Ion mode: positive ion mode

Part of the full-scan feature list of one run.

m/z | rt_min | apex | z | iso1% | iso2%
555.554 | 17.34 | 1.0e2 | - | - | -
625.514 | 17.34 | 9.1e1 | - | - | -
710.617 | 17.34 | 8.8e1 | - | - | -
514.411 | 17.34 | 8.4e1 | - | - | -
677.659 | 17.34 | 7.7e1 | - | - | -
442.418 | 17.34 | 5.4e1 | - | - | -
428.409 | 17.34 | 5.3e1 | - | - | -
432.351 | 17.34 | 5.2e1 | - | - | -
498.492 | 17.35 | 1.4e2 | - | - | -
557.458 | 17.35 | 1.4e2 | - | - | -
704.680 | 17.35 | 8.8e1 | - | - | -
500.404 | 17.35 | 8.0e1 | - | - | -
555.436 | 17.35 | 7.7e1 | - | - | -
556.564 | 17.35 | 7.1e1 | - | - | -
705.679 | 17.35 | 6.7e1 | - | - | -
633.586 | 17.36 | 1.6e2 | - | - | -
904.670 | 17.36 | 1.3e2 | - | - | -
462.389 | 17.36 | 9.9e1 | - | - | -
685.579 | 17.36 | 9.8e1 | - | - | -
688.510 | 17.36 | 9.4e1 | - | - | -
469.358 | 17.36 | 7.5e1 | - | - | -
910.653 | 17.36 | 6.8e1 | - | - | -
999.255 | 17.36 | 5.2e1 | - | - | -
367.315 | 17.36 | 5.1e1 | - | - | -
428.417 | 17.36 | 4.1e1 | - | - | -
441.363 | 17.37 | 1.6e2 | - | - | -
647.603 | 17.37 | 1.5e2 | - | - | -
702.525 | 17.37 | 1.4e2 | 1 | 69 | -
637.619 | 17.37 | 1.2e2 | - | - | -
832.226 | 17.37 | 7.3e1 | - | - | -
419.325 | 17.38 | 1.4e2 | - | - | -
643.561 | 17.38 | 1.4e2 | - | - | -
645.590 | 17.38 | 1.3e2 | - | - | -
678.652 | 17.38 | 1.3e2 | - | - | -
623.610 | 17.38 | 1.3e2 | - | - | -
585.483 | 17.38 | 1.3e2 | - | - | -
475.389 | 17.38 | 1.2e2 | - | - | -
865.602 | 17.38 | 1.1e2 | - | - | -
651.641 | 17.38 | 1.0e2 | - | - | -
692.684 | 17.38 | 1.0e2 | - | - | -
541.543 | 17.38 | 9.2e1 | - | - | -
514.421 | 17.38 | 9.2e1 | - | - | -
470.454 | 17.38 | 9.2e1 | - | - | -
669.590 | 17.38 | 8.8e1 | - | - | -
625.626 | 17.38 | 8.7e1 | - | - | -
716.531 | 17.38 | 7.3e1 | - | - | -
414.396 | 17.38 | 4.5e1 | - | - | -
688.647 | 17.39 | 1.6e2 | - | - | -
649.612 | 17.39 | 1.4e2 | - | - | -
712.611 | 17.39 | 1.2e2 | - | - | -
493.441 | 17.39 | 1.2e2 | - | - | -
599.502 | 17.39 | 1.2e2 | - | - | -
692.669 | 17.39 | 1.1e2 | - | - | -
569.567 | 17.39 | 1.0e2 | - | - | -
727.617 | 17.39 | 7.0e1 | - | - | -
513.508 | 17.39 | 6.5e1 | - | - | -
383.323 | 17.39 | 6.4e1 | - | - | -
998.260 | 17.39 | 5.4e1 | - | - | -
291.248 | 17.39 | 5.1e1 | - | - | -
349.289 | 17.39 | 4.6e1 | - | - | -
672.617 | 17.39 | 1.4e2 | - | - | -
613.519 | 17.39 | 1.3e2 | - | - | -
488.404 | 17.39 | 1.1e2 | - | - | -
768.539 | 17.39 | 8.8e1 | - | - | -
726.650 | 17.39 | 8.8e1 | - | - | -
460.375 | 17.39 | 8.4e1 | - | - | -
659.501 | 17.39 | 7.6e1 | - | - | -
691.672 | 17.39 | 5.8e1 | - | - | -
874.658 | 17.39 | 5.8e1 | - | - | -
398.361 | 17.39 | 5.7e1 | - | - | -
403.298 | 17.39 | 5.6e1 | - | - | -
382.330 | 17.39 | 5.4e1 | - | - | -
503.417 | 17.40 | 1.3e2 | - | - | -
821.572 | 17.40 | 1.1e2 | - | - | -
380.322 | 17.40 | 9.8e1 | - | - | -
395.334 | 17.40 | 8.2e1 | - | - | -
683.578 | 17.40 | 8.1e1 | - | - | -
433.346 | 17.40 | 6.7e1 | - | - | -
744.571 | 17.40 | 6.4e1 | - | - | -
444.337 | 17.40 | 5.4e1 | - | - | -
707.480 | 17.40 | 5.3e1 | - | - | -
734.729 | 17.40 | 4.8e1 | - | - | -
407.328 | 17.41 | 9.9e1 | - | - | -
527.526 | 17.41 | 8.7e1 | - | - | -
832.213 | 17.41 | 6.6e1 | - | - | -
703.672 | 17.41 | 5.3e1 | - | - | -
830.634 | 17.41 | 5.2e1 | - | - | -
584.486 | 17.42 | 1.5e2 | - | - | -
485.378 | 17.42 | 1.5e2 | - | - | -
477.405 | 17.42 | 1.3e2 | - | - | -
543.439 | 17.42 | 1.3e2 | - | - | -
555.448 | 17.42 | 8.2e1 | - | - | -
720.694 | 17.42 | 7.7e1 | - | - | -
732.696 | 17.42 | 7.4e1 | - | - | -
584.592 | 17.42 | 7.2e1 | - | - | -
525.398 | 17.42 | 6.0e1 | - | - | -
610.177 | 17.42 | 5.7e1 | - | - | -
418.331 | 17.42 | 5.1e1 | - | - | -
935.696 | 17.42 | 3.9e1 | - | - | -
525.500 | 17.43 | 1.5e2 | - | - | -
777.548 | 17.43 | 1.3e2 | - | - | -
479.419 | 17.43 | 1.3e2 | - | - | -
627.530 | 17.43 | 1.1e2 | - | - | -
489.401 | 17.43 | 1.1e2 | - | - | -
671.584 | 17.43 | 1.1e2 | - | - | -
597.488 | 17.43 | 9.6e1 | - | - | -
499.497 | 17.43 | 5.3e1 | - | - | -
490.423 | 17.44 | 1.5e2 | - | - | -
497.473 | 17.44 | 1.1e2 | - | - | -
501.402 | 17.44 | 1.0e2 | - | - | -
540.430 | 17.44 | 9.4e1 | - | - | -
446.340 | 17.44 | 8.5e1 | - | - | -
430.323 | 17.44 | 4.8e1 | - | - | -
486.492 | 17.44 | 4.2e1 | - | - | -
567.552 | 17.45 | 1.5e2 | - | - | -
670.593 | 17.45 | 1.4e2 | - | - | -
599.509 | 17.45 | 1.2e2 | - | - | -
687.631 | 17.45 | 7.6e1 | - | - | -
417.312 | 17.45 | 7.5e1 | - | - | -
442.425 | 17.45 | 7.3e1 | - | - | -
570.584 | 17.45 | 7.2e1 | - | - | -
611.500 | 17.45 | 6.3e1 | - | - | -
584.604 | 17.45 | 5.9e1 | - | - | -
542.553 | 17.45 | 5.6e1 | - | - | -
862.585 | 17.45 | 1.3e2 | 1 | 63 | -
836.567 | 17.45 | 1.1e2 | - | - | -
746.551 | 17.45 | 9.2e1 | - | - | -
718.688 | 17.45 | 8.8e1 | - | - | -
669.561 | 17.45 | 8.8e1 | - | - | -
677.649 | 17.45 | 8.6e1 | - | - | -
706.690 | 17.45 | 8.1e1 | - | - | -
820.572 | 17.45 | 7.7e1 | - | - | -
837.553 | 17.45 | 7.6e1 | - | - | -
763.490 | 17.45 | 7.1e1 | - | - | -
744.562 | 17.45 | 6.8e1 | - | - | -
748.430 | 17.46 | 1.5e2 | - | - | -
335.274 | 17.46 | 1.2e2 | - | - | -
585.481 | 17.46 | 1.2e2 | - | - | -
611.607 | 17.46 | 1.1e2 | - | - | -
753.395 | 17.46 | 1.1e2 | - | - | -
616.453 | 17.46 | 1.1e2 | - | - | -
407.331 | 17.46 | 1.0e2 | - | - | -
595.478 | 17.46 | 9.2e1 | - | - | -
652.554 | 17.46 | 8.4e1 | - | - | -
673.624 | 17.46 | 7.6e1 | - | - | -
833.214 | 17.46 | 5.7e1 | - | - | -
679.676 | 17.46 | 5.6e1 | - | - | -
617.562 | 17.47 | 1.3e2 | - | - | -
689.511 | 17.47 | 1.2e2 | 1 | 41 | -
473.363 | 17.47 | 1.1e2 | - | - | -
379.300 | 17.47 | 9.4e1 | - | - | -
422.366 | 17.47 | 9.4e1 | - | - | -
710.642 | 17.47 | 8.6e1 | - | - | -
409.350 | 17.47 | 8.4e1 | - | - | -
412.380 | 17.47 | 6.3e1 | - | - | -
381.322 | 17.47 | 5.8e1 | - | - | -
672.604 | 17.48 | 1.6e2 | - | - | -
686.629 | 17.48 | 1.2e2 | - | - | -
569.448 | 17.48 | 9.1e1 | - | - | -
661.483 | 17.48 | 8.0e1 | - | - | -
425.367 | 17.48 | 7.5e1 | - | - | -
918.681 | 17.48 | 4.0e1 | - | - | -
612.524 | 17.49 | 1.5e2 | - | - | -
678.660 | 17.49 | 1.4e2 | - | - | -
645.481 | 17.49 | 9.5e1 | - | - | -
724.626 | 17.49 | 9.2e1 | - | - | -
610.507 | 17.49 | 9.1e1 | - | - | -
733.550 | 17.49 | 8.1e1 | - | - | -
691.660 | 17.49 | 7.3e1 | - | - | -
444.346 | 17.49 | 5.9e1 | - | - | -
432.348 | 17.49 | 5.7e1 | - | - | -
631.573 | 17.50 | 1.3e2 | - | - | -
704.670 | 17.50 | 1.1e2 | - | - | -
716.678 | 17.50 | 8.4e1 | - | - | -
711.598 | 17.50 | 8.1e1 | - | - | -
434.366 | 17.50 | 7.6e1 | - | - | -
834.218 | 17.50 | 6.6e1 | - | - | -
472.378 | 17.50 | 6.0e1 | - | - | -
738.666 | 17.50 | 5.7e1 | - | - | -
500.506 | 17.50 | 5.6e1 | - | - | -
688.638 | 17.50 | 1.4e2 | - | - | -
495.448 | 17.50 | 1.3e2 | - | - | -
583.588 | 17.50 | 1.1e2 | - | - | -
474.385 | 17.50 | 8.5e1 | - | - | -
697.584 | 17.50 | 7.8e1 | - | - | -
555.438 | 17.50 | 7.0e1 | - | - | -
617.447 | 17.50 | 6.8e1 | - | - | -
619.425 | 17.50 | 5.4e1 | - | - | -
405.307 | 17.51 | 7.2e1 | - | - | -
747.561 | 17.51 | 7.2e1 | - | - | -
689.658 | 17.51 | 7.1e1 | - | - | -
719.523 | 17.51 | 6.0e1 | - | - | -
392.309 | 17.51 | 4.5e1 | - | - | -
427.395 | 17.51 | 4.4e1 | - | - | -
682.601 | 17.52 | 1.0e2 | - | - | -
380.325 | 17.52 | 9.3e1 | - | - | -
486.390 | 17.52 | 9.1e1 | - | - | -
653.536 | 17.52 | 7.7e1 | - | - | -
398.360 | 17.52 | 5.5e1 | - | - | -
667.671 | 17.52 | 5.3e1 | - | - | -
